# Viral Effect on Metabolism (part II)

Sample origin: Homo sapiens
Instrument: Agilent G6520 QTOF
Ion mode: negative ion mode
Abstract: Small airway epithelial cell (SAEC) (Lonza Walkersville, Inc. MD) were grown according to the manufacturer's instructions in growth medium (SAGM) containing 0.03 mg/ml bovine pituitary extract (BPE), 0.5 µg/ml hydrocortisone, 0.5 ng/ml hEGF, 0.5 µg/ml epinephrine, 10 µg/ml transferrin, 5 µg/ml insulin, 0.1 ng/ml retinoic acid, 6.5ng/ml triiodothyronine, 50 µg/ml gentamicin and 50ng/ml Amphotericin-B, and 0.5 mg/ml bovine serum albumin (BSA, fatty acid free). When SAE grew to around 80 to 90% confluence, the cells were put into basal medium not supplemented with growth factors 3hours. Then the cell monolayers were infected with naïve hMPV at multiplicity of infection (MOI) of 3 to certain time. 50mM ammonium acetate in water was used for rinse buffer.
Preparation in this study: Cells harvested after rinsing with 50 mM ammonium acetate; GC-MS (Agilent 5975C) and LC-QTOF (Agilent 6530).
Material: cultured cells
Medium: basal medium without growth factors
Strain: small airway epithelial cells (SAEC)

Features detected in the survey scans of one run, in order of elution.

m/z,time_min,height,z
291.102,3.99,1.4e3,-
194.058,3.99,1.4e3,-
388.815,3.99,1.2e3,-
211.065,4.01,2.7e3,-
279.226,4.01,1.2e3,-
532.130,4.01,1.0e3,-
344.149,4.02,2.3e3,-
311.217,4.02,1.3e3,-
483.272,4.04,3.5e3,1
410.181,4.04,1.1e3,-
180.991,4.04,1.0e3,-
311.150,4.06,1.8e3,-
484.271,4.06,1.2e3,-
620.239,4.06,1.1e3,-
355.149,4.06,1.0e3,-
262.073,4.07,1.7e3,-
323.256,4.07,1.5e3,-
201.034,4.09,1.9e3,-
181.062,4.09,1.5e3,-
386.817,4.09,1.0e3,-
473.191,4.12,2.3e3,-
420.135,4.12,1.1e3,-
397.158,4.12,1.0e3,-
213.186,4.16,3.0e3,-
221.014,4.16,1.5e3,-
174.040,4.16,1.2e3,-
313.228,4.16,9.9e2,-
394.188,4.17,1.4e3,-
248.048,4.17,1.1e3,-
337.238,4.19,2.4e3,-
194.055,4.19,1.6e3,-
115.070,4.21,2.4e3,-
516.144,4.21,1.8e3,-
362.107,4.21,9.8e2,-
314.104,4.22,3.4e3,-
330.143,4.22,3.2e3,-
285.046,4.22,2.9e3,-
152.039,4.22,2.8e3,-
269.137,4.22,2.2e3,-
293.177,4.22,1.8e3,-
330.079,4.22,1.4e3,-
410.187,4.22,1.4e3,-
346.130,4.24,2.2e3,-
201.038,4.24,2.1e3,-
272.108,4.24,2.0e3,-
273.105,4.24,1.7e3,-
245.139,4.24,1.5e3,-
441.334,4.24,1.4e3,-
327.161,4.24,1.0e3,-
290.037,4.26,2.0e3,-
298.143,4.26,1.4e3,-
325.019,4.26,1.1e3,-
243.195,4.26,1.0e3,-
345.092,4.27,1.4e3,-
334.141,4.27,1.1e3,-
318.118,4.29,2.6e3,-
355.153,4.29,1.5e3,-
342.328,4.29,1.1e3,-
439.320,4.31,2.5e3,1
326.125,4.31,1.4e3,-
388.125,4.31,1.4e3,-
88.041,4.31,1.4e3,-
413.125,4.31,1.3e3,-
295.227,4.31,1.3e3,-
373.171,4.31,1.2e3,-
275.055,4.31,1.0e3,-
456.173,4.32,2.7e3,-
237.092,4.32,1.4e3,-
420.138,4.32,1.1e3,-
174.046,4.34,1.5e3,-
311.143,4.34,1.4e3,-
325.024,4.34,1.1e3,-
344.145,4.36,2.4e3,-
212.065,4.36,2.1e3,-
461.197,4.36,1.8e3,-
116.963,4.36,1.1e3,-
427.320,4.37,2.9e3,1
561.165,4.37,2.5e3,-
394.191,4.37,1.6e3,-
197.154,4.37,1.2e3,-
291.101,4.39,1.9e3,-
399.090,4.41,3.1e3,-
253.020,4.41,2.6e3,-
613.222,4.41,2.3e3,-
295.125,4.41,2.2e3,-
586.254,4.41,2.1e3,1
357.149,4.41,2.0e3,-
358.154,4.41,1.4e3,-
194.055,4.41,1.4e3,-
255.377,4.41,1.0e3,-
421.045,4.41,9.9e2,-
121.030,4.42,2.3e3,-
212.067,4.42,2.0e3,-
365.264,4.42,1.3e3,-
410.181,4.42,1.2e3,-
1037.075,4.42,1.0e3,-
220.065,4.44,2.1e3,-
325.183,4.44,1.4e3,-
172.038,4.44,1.2e3,-
301.158,4.44,1.2e3,-
425.303,4.46,1.8e3,1
275.104,4.46,1.3e3,-
362.105,4.46,1.1e3,-
579.205,4.46,1.1e3,-
381.085,4.47,3.2e3,-
185.154,4.47,3.0e3,-
619.230,4.47,1.6e3,1
635.201,4.47,1.1e3,-
269.127,4.49,1.4e3,-
347.113,4.49,1.0e3,-
473.181,4.51,2.7e3,-
502.151,4.51,2.6e3,-
253.073,4.51,2.4e3,-
150.042,4.51,1.6e3,-
469.165,4.51,1.5e3,-
132.997,4.51,1.4e3,-
230.122,4.51,1.2e3,-
518.130,4.52,2.3e3,-
202.053,4.52,2.0e3,-
346.128,4.52,1.8e3,-
250.019,4.52,1.6e3,-
274.056,4.52,1.4e3,-
179.178,4.54,1.1e3,-
838.260,4.56,1.8e3,1
373.174,4.56,1.2e3,-
205.053,4.57,1.8e3,-
836.274,4.57,1.6e3,-
152.042,4.59,1.3e3,-
844.267,4.59,1.3e3,-
410.194,4.59,1.0e3,-
268.155,4.61,1.1e3,-
172.039,4.61,9.9e2,-
344.131,4.62,2.0e3,-
494.158,4.64,2.6e3,-
757.156,4.64,1.1e3,-
253.216,4.66,2.8e3,-
261.058,4.66,1.8e3,-
860.243,4.66,1.2e3,-
287.101,4.66,1.0e3,-
180.994,4.67,1.9e3,-
269.247,4.67,1.4e3,-
225.079,4.69,2.2e3,-
217.023,4.69,1.9e3,-
256.137,4.69,1.1e3,-
286.102,4.72,2.2e3,-
453.090,4.72,1.8e3,-
539.140,4.72,1.6e3,-
415.039,4.72,1.4e3,-
741.183,4.74,2.6e3,1
376.142,4.74,1.4e3,-
478.153,4.74,1.4e3,-
344.124,4.76,2.7e3,-
457.175,4.76,1.5e3,-
221.013,4.76,1.3e3,-
691.211,4.76,1.2e3,-
216.106,4.76,1.1e3,-
365.105,4.77,1.7e3,-
1149.690,4.77,1.3e3,1
461.041,4.77,1.2e3,-
383.065,4.77,1.2e3,-
727.187,4.79,2.2e3,-
330.979,4.79,1.9e3,-
528.166,4.79,1.4e3,-
499.144,4.79,1.1e3,-
385.073,4.82,3.0e3,-
147.045,4.82,2.6e3,-
743.170,4.82,2.2e3,1
403.134,4.82,1.7e3,-
344.979,4.82,1.5e3,-
723.178,4.82,1.1e3,-
686.232,4.84,1.4e3,-
181.062,4.84,1.3e3,-
512.144,4.84,1.1e3,-
439.081,4.84,1.1e3,-
471.172,4.84,1.0e3,-
423.106,4.86,3.4e3,-
383.140,4.86,2.2e3,-
149.045,4.86,1.6e3,-
387.114,4.87,1.3e3,-
174.057,4.87,1.1e3,-
337.235,4.89,1.8e3,-
568.183,4.89,1.3e3,1
909.293,4.91,1.7e3,-
128.036,4.92,1.6e3,-
480.969,4.92,1.4e3,-
605.144,4.92,1.2e3,-
374.127,4.92,1.1e3,-
115.066,4.94,2.5e3,-
383.142,4.94,2.2e3,-
360.116,4.94,2.1e3,-
583.152,4.97,1.7e3,-
165.019,4.97,1.0e3,-
589.161,4.97,1.0e3,-
1167.699,4.99,3.1e3,1
423.103,4.99,3.0e3,-
744.952,4.99,1.7e3,-
351.096,5.01,1.2e3,-
416.154,5.01,1.2e3,-
257.044,5.01,1.1e3,-
287.100,5.02,1.2e3,-
